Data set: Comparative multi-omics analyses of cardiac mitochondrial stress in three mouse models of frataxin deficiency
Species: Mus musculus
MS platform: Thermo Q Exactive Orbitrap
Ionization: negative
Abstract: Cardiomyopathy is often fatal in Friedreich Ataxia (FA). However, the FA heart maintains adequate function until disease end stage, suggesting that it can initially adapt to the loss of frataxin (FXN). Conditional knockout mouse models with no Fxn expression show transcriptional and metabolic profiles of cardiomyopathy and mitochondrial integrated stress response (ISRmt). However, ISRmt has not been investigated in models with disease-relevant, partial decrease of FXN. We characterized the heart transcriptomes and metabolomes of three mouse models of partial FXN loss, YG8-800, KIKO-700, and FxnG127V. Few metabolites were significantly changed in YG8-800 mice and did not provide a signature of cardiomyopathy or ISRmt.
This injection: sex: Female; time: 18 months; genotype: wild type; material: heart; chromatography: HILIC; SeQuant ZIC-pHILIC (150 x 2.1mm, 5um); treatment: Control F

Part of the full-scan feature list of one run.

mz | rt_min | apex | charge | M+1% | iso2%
117.075 | 7.21 | 1.7e4 | - | - | -
300.106 | 7.23 | 1.0e5 | - | - | -
130.042 | 7.23 | 5.0e4 | - | - | -
365.050 | 7.23 | 2.1e4 | - | - | -
119.039 | 7.23 | 1.9e4 | - | - | -
305.047 | 7.25 | 8.7e4 | - | - | -
146.082 | 7.25 | 7.9e4 | - | - | -
303.081 | 7.25 | 5.6e4 | - | - | -
459.196 | 7.25 | 3.2e4 | - | - | -
176.056 | 7.25 | 2.9e4 | - | - | -
276.062 | 7.25 | 2.8e4 | - | - | -
393.123 | 7.25 | 2.5e4 | - | - | -
193.062 | 7.25 | 1.6e4 | - | - | -
118.030 | 7.25 | 1.4e4 | - | - | -
268.070 | 7.27 | 1.1e5 | - | - | -
352.051 | 7.27 | 7.2e4 | - | - | -
508.166 | 7.27 | 6.6e4 | - | - | -
325.032 | 7.27 | 5.7e4 | - | - | -
633.122 | 7.27 | 4.8e4 | - | - | -
219.101 | 7.27 | 4.4e4 | - | - | -
112.987 | 7.27 | 4.4e4 | - | - | -
318.029 | 7.27 | 3.9e4 | - | - | -
803.234 | 7.27 | 3.4e4 | - | - | -
332.096 | 7.27 | 3.2e4 | - | - | -
754.264 | 7.27 | 3.1e4 | - | - | -
776.245 | 7.27 | 2.8e4 | - | - | -
825.215 | 7.27 | 2.5e4 | - | - | -
584.152 | 7.27 | 2.3e4 | - | - | -
409.146 | 7.27 | 2.2e4 | - | - | -
108.997 | 7.27 | 2.1e4 | - | - | -
598.149 | 7.27 | 2.0e4 | - | - | -
557.136 | 7.29 | 1.5e5 | 1 | 29 | -
410.130 | 7.29 | 1.3e5 | - | - | -
425.063 | 7.29 | 1.2e5 | 1 | 19 | -
267.062 | 7.29 | 5.0e4 | - | - | -
409.085 | 7.29 | 4.5e4 | - | - | -
571.130 | 7.29 | 3.9e4 | - | - | -
376.092 | 7.29 | 3.4e4 | - | - | -
639.139 | 7.29 | 2.7e4 | - | - | -
234.098 | 7.29 | 2.7e4 | - | - | -
335.061 | 7.29 | 2.4e4 | - | - | -
327.029 | 7.29 | 2.0e4 | - | - | -
267.093 | 7.29 | 1.9e4 | - | - | -
792.212 | 7.29 | 1.6e4 | - | - | -
392.120 | 7.31 | 1.3e5 | - | - | -
401.018 | 7.31 | 1.8e4 | - | - | -
351.035 | 7.33 | 7.8e4 | - | - | -
304.062 | 7.33 | 6.9e4 | - | - | -
176.046 | 7.33 | 6.8e4 | - | - | -
269.248 | 7.33 | 2.1e4 | - | - | -
715.124 | 7.33 | 1.6e4 | - | - | -
514.215 | 7.35 | 3.6e4 | - | - | -
202.145 | 7.35 | 2.5e4 | - | - | -
353.032 | 7.35 | 2.3e4 | - | - | -
115.023 | 7.35 | 1.9e4 | - | - | -
110.044 | 7.35 | 1.6e4 | - | - | -
306.156 | 7.37 | 1.4e5 | 1 | 14 | -
234.034 | 7.37 | 3.4e4 | - | - | -
507.065 | 7.37 | 3.3e4 | - | - | -
125.900 | 7.37 | 2.7e4 | - | - | -
84.951 | 7.39 | 1.5e5 | - | - | -
288.076 | 7.39 | 3.3e4 | - | - | -
246.134 | 7.39 | 2.5e4 | - | - | -
132.091 | 7.39 | 2.0e4 | - | - | -
107.025 | 7.39 | 1.8e4 | - | - | -
269.212 | 7.39 | 1.5e4 | - | - | -
431.079 | 7.41 | 4.7e4 | - | - | -
212.090 | 7.41 | 4.6e4 | - | - | -
172.025 | 7.41 | 2.1e4 | - | - | -
388.159 | 7.41 | 1.7e4 | - | - | -
128.018 | 7.41 | 1.5e4 | - | - | -
188.897 | 7.43 | 3.8e4 | - | - | -
147.066 | 7.43 | 3.3e4 | - | - | -
131.084 | 7.43 | 2.7e4 | - | - | -
138.003 | 7.43 | 1.8e4 | - | - | -
177.088 | 7.45 | 1.1e5 | - | - | -
169.929 | 7.45 | 5.8e4 | - | - | -
109.008 | 7.45 | 3.1e4 | - | - | -
213.065 | 7.45 | 3.0e4 | - | - | -
125.900 | 7.45 | 2.7e4 | - | - | -
272.099 | 7.45 | 2.7e4 | - | - | -
459.618 | 7.45 | 2.5e4 | - | - | -
177.048 | 7.45 | 2.4e4 | - | - | -
273.997 | 7.45 | 2.3e4 | - | - | -
283.981 | 7.45 | 1.6e4 | - | - | -
128.040 | 7.45 | 1.5e4 | - | - | -
256.971 | 7.48 | 8.6e4 | - | - | -
190.894 | 7.48 | 2.7e4 | - | - | -
131.054 | 7.48 | 2.5e4 | - | - | -
181.009 | 7.48 | 2.3e4 | - | - | -
146.908 | 7.48 | 1.8e4 | - | - | -
119.039 | 7.48 | 1.7e4 | - | - | -
142.910 | 7.48 | 1.5e4 | - | - | -
167.932 | 7.50 | 1.6e5 | - | - | -
140.913 | 7.50 | 2.1e4 | - | - | -
195.041 | 7.50 | 2.0e4 | - | - | -
169.025 | 7.50 | 1.7e4 | - | - | -
258.967 | 7.52 | 3.1e4 | - | - | -
166.054 | 7.52 | 2.0e4 | - | - | -
187.015 | 7.52 | 1.9e4 | - | - | -
181.072 | 7.52 | 1.7e4 | - | - | -
216.992 | 7.52 | 1.7e4 | - | - | -
381.009 | 7.54 | 8.4e4 | - | - | -
284.990 | 7.54 | 2.3e4 | - | - | -
185.155 | 7.54 | 2.1e4 | - | - | -
164.957 | 7.54 | 2.0e4 | - | - | -
285.026 | 7.54 | 1.7e4 | - | - | -
281.135 | 7.54 | 1.6e4 | - | - | -
174.019 | 7.54 | 1.5e4 | - | - | -
374.992 | 7.56 | 7.9e4 | - | - | -
219.977 | 7.56 | 6.3e4 | - | - | -
121.031 | 7.56 | 3.2e4 | - | - | -
219.007 | 7.56 | 3.0e4 | - | - | -
538.998 | 7.56 | 1.6e4 | - | - | -
132.982 | 7.58 | 4.8e4 | - | - | -
324.007 | 7.58 | 2.1e4 | - | - | -
199.097 | 7.58 | 2.0e4 | - | - | -
137.940 | 7.58 | 1.9e4 | - | - | -
211.134 | 7.58 | 1.9e4 | - | - | -
236.992 | 7.58 | 1.8e4 | - | - | -
198.077 | 7.58 | 1.4e4 | - | - | -
283.028 | 7.60 | 1.2e5 | - | - | -
359.015 | 7.60 | 7.0e4 | 1 | 25 | -
441.017 | 7.60 | 4.5e4 | - | - | -
176.981 | 7.60 | 4.4e4 | - | - | -
456.995 | 7.60 | 4.2e4 | - | - | -
463.012 | 7.60 | 3.6e4 | - | - | -
250.995 | 7.60 | 3.5e4 | - | - | -
365.031 | 7.60 | 3.5e4 | - | - | -
248.021 | 7.60 | 2.9e4 | - | - | -
179.014 | 7.60 | 2.3e4 | - | - | -
356.965 | 7.60 | 1.9e4 | - | - | -
185.057 | 7.60 | 1.8e4 | - | - | -
460.176 | 7.60 | 1.8e4 | - | - | -
157.025 | 7.60 | 1.7e4 | - | - | -
338.998 | 7.60 | 1.7e4 | - | - | -
192.103 | 7.60 | 1.6e4 | - | - | -
256.996 | 7.62 | 2.8e4 | - | - | -
523.020 | 7.62 | 2.1e4 | - | - | -
246.981 | 7.62 | 2.1e4 | - | - | -
187.072 | 7.62 | 1.8e4 | - | - | -
130.042 | 7.65 | 4.8e4 | - | - | -
358.045 | 7.65 | 2.3e4 | - | - | -
112.012 | 7.65 | 1.9e4 | - | - | -
119.039 | 7.65 | 1.9e4 | - | - | -
138.028 | 7.65 | 1.8e4 | - | - | -
220.082 | 7.65 | 1.7e4 | - | - | -
213.067 | 7.65 | 1.5e4 | - | - | -
113.027 | 7.65 | 1.5e4 | - | - | -
258.984 | 7.65 | 1.5e4 | - | - | -
125.900 | 7.67 | 3.2e4 | - | - | -
175.025 | 7.67 | 2.0e4 | - | - | -
149.945 | 7.67 | 2.0e4 | - | - | -
166.025 | 7.67 | 1.6e4 | - | - | -
210.983 | 7.69 | 1.3e5 | - | - | -
190.072 | 7.69 | 2.2e4 | - | - | -
178.978 | 7.69 | 2.0e4 | - | - | -
144.038 | 7.69 | 1.8e4 | - | - | -
135.895 | 7.69 | 1.7e4 | - | - | -
277.144 | 7.69 | 1.6e4 | - | - | -
177.055 | 7.69 | 1.5e4 | - | - | -
229.997 | 7.71 | 4.1e4 | - | - | -
191.046 | 7.71 | 1.6e4 | - | - | -
192.088 | 7.73 | 4.3e4 | - | - | -
209.989 | 7.73 | 3.3e4 | - | - | -
237.008 | 7.73 | 3.2e4 | - | - | -
343.032 | 7.73 | 3.2e4 | - | - | -
267.108 | 7.73 | 3.2e4 | - | - | -
177.048 | 7.73 | 2.4e4 | - | - | -
215.073 | 7.73 | 2.1e4 | - | - | -
139.023 | 7.73 | 2.1e4 | - | - | -
277.056 | 7.73 | 2.0e4 | - | - | -
346.056 | 7.73 | 1.9e4 | - | - | -
135.056 | 7.73 | 1.8e4 | - | - | -
138.002 | 7.73 | 1.6e4 | - | - | -
196.028 | 7.75 | 1.6e5 | - | - | -
185.043 | 7.75 | 1.4e5 | - | - | -
261.029 | 7.75 | 8.0e4 | - | - | -
223.020 | 7.75 | 7.0e4 | - | - | -
361.072 | 7.75 | 5.0e4 | - | - | -
226.057 | 7.75 | 4.2e4 | - | - | -
245.052 | 7.75 | 3.3e4 | - | - | -
256.019 | 7.75 | 3.0e4 | - | - | -
227.015 | 7.75 | 2.4e4 | - | - | -
218.999 | 7.75 | 2.0e4 | - | - | -
288.084 | 7.75 | 2.0e4 | - | - | -
181.009 | 7.75 | 1.7e4 | - | - | -
168.041 | 7.75 | 1.7e4 | - | - | -
345.094 | 7.75 | 1.6e4 | - | - | -
209.067 | 7.77 | 1.2e5 | - | - | -
278.055 | 7.77 | 4.6e4 | - | - | -
443.075 | 7.77 | 2.4e4 | - | - | -
305.023 | 7.77 | 2.4e4 | - | - | -
280.052 | 7.77 | 2.0e4 | - | - | -
186.041 | 7.77 | 1.9e4 | - | - | -
118.030 | 7.77 | 1.8e4 | - | - | -
113.049 | 7.77 | 1.6e4 | - | - | -
302.099 | 7.79 | 1.0e5 | - | - | -
285.086 | 7.79 | 8.7e4 | - | - | -
306.033 | 7.79 | 7.9e4 | - | - | -
